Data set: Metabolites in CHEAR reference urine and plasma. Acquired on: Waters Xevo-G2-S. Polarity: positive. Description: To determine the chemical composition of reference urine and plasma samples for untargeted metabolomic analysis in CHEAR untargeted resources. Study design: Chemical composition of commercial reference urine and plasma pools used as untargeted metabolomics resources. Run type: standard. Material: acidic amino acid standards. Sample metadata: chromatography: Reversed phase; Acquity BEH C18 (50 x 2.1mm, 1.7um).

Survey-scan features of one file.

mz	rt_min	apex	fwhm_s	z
546.165	1.28	2.9e2	6	-
1113.466	1.28	1.8e2	8	-
279.047	1.30	9.7e2	11	-
443.135	1.30	7.6e2	11	-
154.069	1.30	5.4e2	6	-
278.020	1.30	4.8e2	9	-
172.953	1.30	3.2e2	6	-
556.348	1.30	2.9e2	6	-
300.517	1.32	6.2e2	7	-
595.052	1.32	5.4e2	6	-
1133.580	1.32	5.2e2	6	-
280.099	1.32	5.0e2	15	-
270.534	1.32	4.3e2	7	-
443.153	1.32	3.9e2	10	-
569.043	1.32	3.0e2	10	-
596.068	1.32	2.8e2	8	-
500.108	1.33	1.1e3	6	-
376.096	1.33	6.2e2	8	-
504.096	1.33	5.7e2	16	-
559.286	1.33	5.5e2	18	-
524.099	1.35	1.1e3	7	-
521.069	1.35	7.2e2	7	-
1134.543	1.35	6.6e2	13	-
502.070	1.35	6.2e2	11	-
350.980	1.35	6.2e2	5	-
614.058	1.35	5.8e2	10	-
523.052	1.35	4.5e2	7	-
375.087	1.35	4.2e2	6	-
556.180	1.37	9.6e2	13	-
1134.522	1.37	9.2e2	18	-
291.031	1.37	4.7e2	12	-
503.059	1.37	3.6e2	8	-
556.198	1.38	1.5e3	8	-
168.078	1.38	1.2e3	11	-
1112.454	1.38	5.5e2	6	-
528.070	1.38	5.0e2	8	-
573.035	1.38	2.9e2	6	-
296.034	1.40	9.8e2	10	-
395.563	1.40	8.7e2	10	-
275.060	1.40	8.0e2	12	-
419.139	1.40	7.7e2	7	-
255.024	1.40	6.9e2	9	-
311.996	1.40	5.0e2	16	-
557.190	1.40	3.8e2	18	-
1113.571	1.42	1.5e3	8	1
780.657	1.42	8.8e2	6	-
1003.222	1.42	7.0e2	5	-
274.021	1.42	6.1e2	13	-
569.076	1.42	4.0e2	14	-
259.028	1.44	1.5e3	11	-
275.050	1.44	1.4e3	7	-
404.056	1.44	1.2e3	13	-
773.160	1.44	1.1e3	7	-
774.160	1.44	9.5e2	9	-
1004.220	1.44	9.2e2	17	-
522.095	1.44	8.9e2	4	-
781.662	1.44	7.7e2	7	-
541.079	1.44	6.7e2	6	-
276.053	1.44	6.3e2	13	-
656.617	1.44	6.3e2	7	-
1023.204	1.44	5.3e2	8	-
782.132	1.44	5.1e2	8	-
559.084	1.44	4.2e2	7	-
805.101	1.44	4.0e2	7	-
753.700	1.46	1.7e3	14	-
879.233	1.46	1.4e3	16	-
1004.747	1.46	1.3e3	6	-
753.211	1.46	1.3e3	7	-
753.669	1.46	1.2e3	18	-
776.185	1.46	1.2e3	19	-
647.628	1.46	9.7e2	10	2
259.023	1.46	9.1e2	8	-
765.698	1.46	8.8e2	6	-
1003.234	1.46	6.4e2	8	-
898.689	1.46	6.2e2	7	-
878.755	1.46	5.8e2	8	2
1095.933	1.46	3.1e2	5	-
292.029	1.46	2.8e2	7	-
128.062	1.47	1.4e3	7	-
1006.794	1.47	1.0e3	6	2
145.070	1.47	9.3e2	4	-
752.158	1.47	7.3e2	12	-
1005.905	1.47	7.3e2	16	-
1172.324	1.47	5.5e2	7	-
1089.584	1.49	1.7e3	10	3
754.099	1.49	1.3e3	5	-
906.160	1.49	1.0e3	7	-
1174.615	1.49	8.8e2	5	-
1004.278	1.49	8.4e2	16	-
170.096	1.49	8.3e2	15	-
656.111	1.49	6.1e2	13	-
1107.578	1.49	6.0e2	13	-
1179.328	1.49	4.7e2	12	-
753.990	1.49	4.0e2	8	-
1006.776	1.51	1.6e3	10	-
1089.646	1.51	1.3e3	12	1
1132.263	1.51	1.0e3	6	2
1008.239	1.51	9.9e2	18	-
1130.816	1.51	8.7e2	11	1
127.054	1.51	4.8e2	18	-
